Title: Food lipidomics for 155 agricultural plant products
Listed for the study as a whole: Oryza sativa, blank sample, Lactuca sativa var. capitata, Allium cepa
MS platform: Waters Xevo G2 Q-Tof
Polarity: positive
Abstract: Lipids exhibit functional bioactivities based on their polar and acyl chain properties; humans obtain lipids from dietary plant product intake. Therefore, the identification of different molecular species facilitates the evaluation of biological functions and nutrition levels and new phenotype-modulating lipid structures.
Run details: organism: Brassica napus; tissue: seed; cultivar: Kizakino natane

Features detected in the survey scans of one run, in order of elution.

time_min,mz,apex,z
10.90,1043.9448,3.5e2,-
10.92,103.1114,1.3e3,-
10.92,950.9118,1.2e3,-
10.92,822.7432,7.7e2,-
10.92,199.1726,6.6e2,-
10.92,519.2860,6.2e2,-
10.92,237.1685,5.3e2,-
10.92,904.8359,4.0e2,-
10.92,964.8825,3.8e2,-
10.92,1006.8855,3.5e2,-
10.93,876.7908,8.0e2,1
10.93,117.0918,5.0e2,-
10.93,851.7927,4.6e2,-
10.93,923.8876,3.8e2,-
10.93,820.7210,3.6e2,-
10.93,179.0685,3.5e2,-
10.94,228.1954,1.2e3,-
10.94,995.8222,6.9e2,1
10.94,1157.0226,3.9e2,-
10.94,996.8567,3.4e2,-
10.95,979.8626,1.5e3,-
10.95,1039.9390,1.2e3,1
10.95,188.9626,1.1e3,-
10.95,810.7517,6.1e2,-
10.95,1044.9531,3.8e2,-
10.96,251.1888,1.3e3,-
10.96,1039.9252,7.9e2,-
10.96,193.1491,7.3e2,-
10.96,1185.0681,5.8e2,-
10.96,824.7636,5.5e2,1
10.96,393.2868,5.0e2,-
10.96,328.2616,4.8e2,-
10.96,164.9608,3.3e2,-
10.96,962.8856,3.3e2,-
10.97,428.3796,1.1e3,-
10.97,1053.9326,9.1e2,-
10.97,995.8464,6.6e2,-
10.97,463.3179,5.5e2,-
10.97,934.8660,4.6e2,-
10.97,207.1599,4.5e2,-
